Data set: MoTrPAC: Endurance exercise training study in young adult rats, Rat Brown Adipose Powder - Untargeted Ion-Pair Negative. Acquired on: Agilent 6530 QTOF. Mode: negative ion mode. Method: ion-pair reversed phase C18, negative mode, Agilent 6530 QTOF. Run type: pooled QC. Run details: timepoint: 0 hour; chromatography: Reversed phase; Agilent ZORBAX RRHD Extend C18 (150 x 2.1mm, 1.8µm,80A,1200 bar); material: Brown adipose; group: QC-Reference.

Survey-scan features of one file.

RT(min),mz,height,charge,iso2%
13.43,622.034,2.5e3,-,-
13.45,619.025,7.1e3,-,-
13.45,633.032,6.3e3,-,-
13.45,693.038,6.0e3,1,92
13.45,629.030,5.8e3,1,-
13.45,661.037,5.6e3,-,-
13.45,741.041,5.1e3,-,-
13.45,573.015,4.8e3,1,-
13.45,684.239,4.7e3,-,-
13.45,689.036,4.7e3,1,-
13.45,765.045,4.3e3,-,-
13.45,769.049,4.3e3,-,-
13.45,735.043,4.2e3,1,-
13.45,545.022,4.0e3,-,-
13.45,854.193,3.8e3,-,-
13.45,539.023,3.7e3,-,-
13.45,781.047,3.6e3,1,-
13.45,616.035,3.5e3,-,-
13.45,571.020,3.4e3,-,-
13.45,485.009,3.3e3,-,-
13.45,646.035,3.2e3,-,-
13.45,688.045,3.0e3,-,-
13.45,698.046,2.9e3,-,-
13.45,600.024,2.9e3,-,-
13.45,612.032,2.8e3,-,-
13.45,714.042,2.6e3,-,-
13.45,585.330,2.3e3,-,-
13.45,845.062,2.1e3,-,-
13.45,863.062,2.0e3,-,-
13.47,651.031,6.4e3,1,68
13.47,679.038,5.2e3,-,-
13.47,715.039,5.2e3,1,77
13.47,555.353,4.9e3,-,-
13.47,609.028,4.8e3,-,-
13.47,705.042,4.6e3,-,-
13.47,603.021,4.6e3,-,-
13.47,753.046,4.3e3,-,-
13.47,769.215,4.3e3,-,-
13.47,791.045,4.0e3,-,-
13.47,648.039,3.1e3,-,-
13.47,638.034,3.0e3,-,-
13.47,471.004,3.0e3,-,-
13.47,686.041,3.0e3,-,-
13.47,528.067,2.9e3,-,-
13.47,827.045,2.7e3,-,-
13.47,576.031,2.7e3,-,-
13.47,624.033,2.6e3,-,-
13.47,772.051,2.5e3,-,-
13.47,441.001,2.5e3,-,-
13.47,732.044,2.5e3,-,-
13.47,668.038,2.4e3,-,-
13.47,552.019,2.4e3,-,-
13.47,841.057,2.3e3,-,-
13.47,534.019,2.1e3,-,-
13.48,665.036,6.3e3,-,-
13.48,637.021,6.1e3,-,-
13.48,683.034,5.6e3,-,-
13.48,649.025,4.9e3,-,-
13.48,585.016,4.7e3,-,-
13.48,723.040,4.6e3,-,-
13.48,509.014,4.0e3,-,-
13.48,557.019,3.9e3,-,-
13.48,763.039,3.8e3,1,-
13.48,517.013,3.6e3,-,-
13.48,489.008,3.6e3,-,-
13.48,626.034,3.3e3,-,-
13.48,807.052,3.2e3,-,-
13.48,805.045,3.2e3,-,-
13.48,672.036,3.2e3,-,-
13.48,588.026,3.2e3,-,-
13.48,811.055,3.1e3,-,-
13.48,869.061,3.1e3,-,-
13.48,710.049,3.1e3,-,-
13.48,469.006,2.9e3,-,-
13.48,821.054,2.9e3,-,-
13.48,817.054,2.8e3,-,-
13.48,762.046,2.5e3,-,-
13.48,570.028,2.4e3,-,-
13.48,562.031,2.3e3,-,-
13.48,556.018,2.1e3,-,-
13.48,413.001,2.1e3,-,-
13.48,857.062,2.1e3,-,-
13.48,398.995,2.0e3,-,-
13.50,727.034,5.4e3,-,-
13.50,733.040,5.3e3,1,-
13.50,691.037,5.3e3,1,-
13.50,687.029,5.1e3,-,-
13.50,725.037,4.8e3,-,-
13.50,759.042,4.4e3,-,-
13.50,617.022,4.3e3,-,-
13.50,789.047,3.8e3,-,-
13.50,777.045,3.8e3,1,-
13.50,662.038,3.6e3,-,-
13.50,704.045,3.2e3,-,-
13.50,694.039,3.2e3,-,-
13.50,632.028,3.1e3,-,-
13.50,495.015,2.9e3,-,-
13.50,829.055,2.9e3,-,-
13.50,608.029,2.7e3,-,-
13.50,738.044,2.7e3,-,-
13.50,756.049,2.7e3,-,-
13.50,624.038,2.6e3,-,-
13.50,851.052,2.4e3,-,-
13.52,669.031,5.4e3,1,-
13.52,713.034,5.0e3,-,-
13.52,635.029,4.9e3,1,-
13.52,681.032,4.7e3,-,-
13.52,751.044,4.3e3,-,-
13.52,743.042,4.1e3,1,109
13.52,793.053,3.5e3,1,-
13.52,644.037,3.3e3,-,-
13.52,678.040,3.2e3,-,-
13.52,813.046,3.1e3,-,-
13.52,668.029,3.1e3,-,-
13.52,620.029,3.1e3,-,-
13.52,531.013,3.0e3,-,-
13.52,499.011,2.7e3,-,-
13.52,718.047,2.4e3,-,-
13.52,578.023,2.4e3,-,-
13.53,711.036,5.2e3,-,-
13.53,767.048,4.5e3,-,-
13.53,527.011,3.4e3,-,-
13.53,736.050,3.3e3,-,-
13.53,805.055,3.3e3,-,-
13.53,610.034,2.8e3,-,-
13.53,818.060,2.4e3,-,-
13.53,461.003,2.3e3,-,-
13.55,697.035,5.0e3,-,-
13.55,739.041,4.3e3,1,-
13.55,658.041,3.3e3,-,-
13.55,464.302,3.0e3,-,-
13.55,660.038,2.9e3,-,-
13.55,720.041,2.8e3,-,-
13.55,59.637,2.7e3,-,-
13.57,737.044,5.1e3,-,-
13.57,701.033,5.0e3,-,-
13.57,719.041,4.6e3,1,109
13.57,755.044,4.0e3,-,-
13.57,775.047,3.8e3,-,-
13.57,783.060,3.6e3,-,-
13.57,795.048,3.6e3,-,-
13.57,59.559,3.3e3,-,-
13.57,674.042,3.2e3,-,-
13.57,766.052,2.9e3,-,-
13.57,59.599,2.7e3,-,-
13.57,752.052,2.7e3,-,-
13.57,618.027,2.5e3,-,-
13.57,822.055,2.3e3,-,-
13.57,586.020,2.3e3,-,-
13.57,782.063,2.3e3,-,-
13.57,416.276,2.2e3,-,-
13.57,867.061,2.1e3,-,-
13.58,655.021,4.3e3,-,-
13.58,779.049,3.7e3,-,-
13.58,728.041,3.5e3,-,-
13.58,799.052,3.5e3,-,-
13.58,785.048,3.5e3,-,-
13.58,475.009,3.2e3,-,-
13.58,666.036,3.2e3,-,-
13.58,710.040,3.2e3,-,-
13.58,642.041,3.2e3,-,-
13.58,543.020,3.2e3,-,-
13.58,702.051,3.1e3,-,-
13.58,722.054,2.7e3,-,-
13.58,430.996,2.4e3,-,-
13.58,768.053,2.4e3,-,-
13.58,624.024,2.3e3,-,-
13.58,802.056,2.1e3,-,-
13.58,578.032,2.1e3,-,-
13.60,707.040,5.0e3,1,-
13.60,787.050,4.4e3,1,-
13.60,510.130,4.3e3,-,-
13.60,639.028,3.8e3,-,-
13.60,532.113,3.6e3,-,-
13.60,722.045,3.3e3,-,-
13.60,809.048,3.1e3,1,-
13.60,730.046,2.9e3,-,-
13.60,770.054,2.5e3,-,-
13.60,584.024,2.2e3,-,-
13.60,820.060,2.0e3,-,-
13.62,747.043,4.3e3,-,-
13.62,771.056,3.9e3,-,-
13.62,685.027,3.8e3,-,-
13.62,706.050,3.6e3,-,-
13.62,760.049,3.2e3,-,-
13.62,311.223,3.1e3,-,-
13.62,495.007,2.9e3,-,-
13.62,471.010,2.1e3,-,-
13.62,467.009,2.0e3,-,-
13.63,553.010,3.4e3,-,-
13.63,712.045,3.1e3,-,-
13.63,700.036,2.8e3,-,-
13.63,732.045,2.6e3,-,-
13.63,654.033,2.4e3,-,-
13.63,664.355,2.4e3,-,-
13.63,816.057,2.1e3,-,-
13.63,867.053,2.0e3,-,-
13.63,836.057,2.0e3,-,-
13.65,445.200,5.3e3,-,-
13.65,430.292,4.2e3,-,-
13.65,428.277,4.2e3,-,-
13.65,573.015,3.7e3,-,-
13.65,593.017,3.6e3,-,-
13.65,545.010,3.0e3,-,-
13.65,800.060,2.7e3,-,-
13.65,845.051,2.1e3,-,-
13.67,661.026,4.3e3,-,-
13.67,609.019,3.7e3,-,-
13.67,664.036,3.4e3,-,-
13.67,724.044,3.1e3,-,-
13.67,826.034,3.0e3,-,-
13.67,786.058,2.9e3,-,-
13.67,750.053,2.6e3,-,-
13.67,636.031,2.4e3,-,-
13.67,911.000,2.1e3,-,-
13.68,362.159,9.2e3,-,-
13.68,359.185,6.6e3,-,-
13.68,699.023,3.3e3,-,-
13.68,748.046,3.1e3,-,-
13.68,459.092,2.8e3,-,-
13.68,630.023,2.7e3,-,-
13.68,790.050,2.3e3,-,-
13.68,489.002,2.1e3,-,-
13.68,853.050,2.1e3,-,-
13.70,1081.719,9.4e3,-,-
13.70,561.013,3.2e3,-,-
13.70,559.013,3.1e3,-,-
13.70,634.022,2.8e3,-,-
13.70,684.032,2.7e3,-,-
13.70,754.052,2.6e3,-,-
13.72,1166.696,7.8e3,-,-
13.72,569.014,3.7e3,-,-
13.72,571.013,3.1e3,-,-
13.72,782.055,2.1e3,-,-
13.73,705.032,3.3e3,-,-
13.73,676.041,3.1e3,-,-
13.73,738.047,3.0e3,-,-
13.73,726.044,3.0e3,-,-
13.73,500.251,2.7e3,-,-
13.73,596.018,2.5e3,-,-
13.73,814.058,2.4e3,-,-
13.73,774.052,2.4e3,-,-
13.73,797.056,2.3e3,-,-
13.73,854.055,2.3e3,-,-
13.73,776.060,2.1e3,-,-
13.75,703.032,3.1e3,-,-
13.75,658.034,2.1e3,-,-
13.75,672.035,2.0e3,-,-
13.77,642.034,2.7e3,-,-
13.77,652.023,2.6e3,-,-
13.77,352.245,2.4e3,-,-
13.77,784.057,2.4e3,-,-
13.77,772.059,2.2e3,-,-
13.77,539.001,2.0e3,-,-
13.78,515.315,6.7e3,-,-
13.78,525.342,6.6e3,-,-
13.78,63.993,5.8e3,-,-
13.78,782.481,4.7e3,-,-
13.78,621.363,4.5e3,-,-
13.78,796.497,4.3e3,1,-
13.78,644.027,2.9e3,-,-
13.78,769.044,2.7e3,-,-
13.78,445.303,2.5e3,-,-
13.78,806.059,2.4e3,-,-
13.78,517.314,2.3e3,-,-
13.78,567.391,2.3e3,-,-
13.78,531.004,2.2e3,-,-
13.78,580.393,2.2e3,-,-
13.78,62.988,2.1e3,-,-
13.78,632.017,2.0e3,-,-
13.78,804.054,2.0e3,-,-
13.80,231.944,7.5e3,-,-
13.80,712.413,3.3e3,-,-
13.80,778.052,2.7e3,-,-
13.80,472.255,2.6e3,-,-
13.80,758.051,2.4e3,-,-
13.80,692.051,2.3e3,-,-
13.80,792.055,2.2e3,-,-
13.80,309.207,2.1e3,-,-
13.80,840.057,2.1e3,-,-
13.82,525.271,8.7e3,-,-
13.82,323.187,5.8e3,-,-
13.82,280.159,4.1e3,-,-
13.82,645.019,3.8e3,-,-
13.82,762.053,2.8e3,-,-
13.82,558.327,2.8e3,-,-
13.82,533.009,2.5e3,-,-
13.82,698.035,2.4e3,-,-
13.82,753.037,2.4e3,-,-
13.82,772.048,2.3e3,-,-
13.82,541.001,2.2e3,-,-
13.82,798.055,2.2e3,-,-
13.82,776.041,2.0e3,-,-
13.83,484.276,2.8e3,-,-
13.83,391.289,2.7e3,-,-
13.83,659.033,2.6e3,-,-
13.83,911.006,2.4e3,-,-
13.83,613.309,2.2e3,-,-
13.83,327.163,2.1e3,-,-
13.85,496.305,8.2e3,1,-
13.85,1038.019,4.4e3,-,-
13.85,493.328,2.5e3,-,-
13.85,581.011,2.4e3,-,-
13.85,587.008,2.1e3,-,-
13.87,277.144,5.0e3,-,-
13.88,514.360,3.7e3,-,-
13.88,619.014,2.8e3,-,-
13.88,834.052,2.6e3,-,-
13.88,737.036,2.4e3,-,-
13.88,919.036,2.4e3,-,-
13.88,744.029,2.0e3,-,-
13.90,407.279,6.0e3,-,-
13.90,572.310,3.0e3,1,-
13.90,712.029,2.7e3,-,-
13.90,551.325,2.5e3,-,-
13.90,1039.029,2.4e3,-,-
13.90,1157.048,2.1e3,-,-
13.92,426.260,4.0e3,-,-
13.92,679.018,2.3e3,-,-
13.92,611.011,2.2e3,-,-
13.92,621.011,2.2e3,-,-
13.92,896.986,2.1e3,-,-
13.92,1023.045,2.0e3,-,-
13.92,778.038,2.0e3,-,-
13.93,1166.693,9.2e3,-,-
13.93,473.221,3.8e3,-,-
13.93,1171.055,2.7e3,-,-
13.93,1139.057,2.3e3,-,-
13.93,1197.059,2.2e3,-,-
13.93,1147.058,2.1e3,-,-
13.93,1151.051,2.1e3,-,-
13.95,471.264,6.2e3,-,-
13.95,1123.004,4.5e3,-,-
13.95,1131.060,2.6e3,-,-
13.95,1161.059,2.5e3,-,-
13.95,1173.056,2.4e3,-,-
13.95,1111.054,2.2e3,-,-
13.95,1095.052,2.1e3,-,-
13.95,800.041,2.0e3,-,-
13.95,1121.053,2.0e3,-,-
14.00,401.322,4.7e3,-,-
14.00,473.200,3.4e3,-,-
14.00,472.241,3.0e3,-,-
14.00,391.274,2.4e3,-,-
14.00,636.990,2.2e3,-,-
14.02,868.024,5.5e3,-,-
14.02,741.010,2.0e3,-,-
14.02,894.999,2.0e3,-,-
14.05,171.132,6.0e3,-,-
14.05,1007.010,2.5e3,-,-
14.05,896.946,2.4e3,-,-
14.05,954.213,2.3e3,-,-
14.07,1099.012,3.4e3,-,-
14.07,467.268,3.1e3,-,-
14.07,255.223,2.8e3,-,-
14.07,938.995,2.3e3,-,-
14.07,1096.024,2.1e3,-,-
14.07,1039.193,2.0e3,-,-
14.08,1125.005,3.2e3,1,-
14.08,1033.002,2.8e3,-,-
14.10,328.186,4.6e3,-,-
14.10,1056.992,3.4e3,-,-
14.10,1121.005,2.9e3,-,-
14.10,573.291,2.1e3,-,-
14.12,1139.001,4.0e3,-,-
14.12,983.967,4.0e3,-,-
14.12,1089.000,4.0e3,-,-
14.12,1071.012,3.8e3,-,-
14.12,1159.001,3.7e3,-,-
14.12,1117.007,3.6e3,-,-
14.12,1173.020,3.6e3,-,-
14.12,1151.012,3.6e3,-,-
14.12,115.916,3.0e3,-,-
14.12,1021.005,2.8e3,-,-
14.12,1001.007,2.6e3,-,-
14.12,959.002,2.1e3,-,-
14.13,132.919,5.4e3,-,-
14.13,1119.007,3.7e3,-,-
14.13,143.986,3.1e3,-,-
14.13,1108.018,2.9e3,-,-
14.13,1047.002,2.9e3,1,-
14.13,225.917,2.6e3,-,-
14.13,1100.019,2.5e3,-,-
14.13,998.010,2.5e3,-,-
14.13,1016.006,2.4e3,-,-
14.15,952.999,5.4e3,1,-
14.15,1175.002,4.2e3,-,-
14.15,1131.003,4.0e3,-,-
14.15,1133.008,3.7e3,-,-
14.15,1036.992,3.3e3,-,-
14.15,1039.182,2.6e3,-,-
14.15,932.987,2.4e3,-,-
14.15,936.987,2.4e3,-,-
14.15,982.005,2.2e3,-,-
14.15,951.993,2.1e3,-,-
14.17,1142.998,4.5e3,-,-
14.17,1129.000,3.9e3,-,-
14.17,1179.004,3.8e3,-,-
14.17,1141.000,3.7e3,-,-
14.17,1100.997,3.7e3,-,-
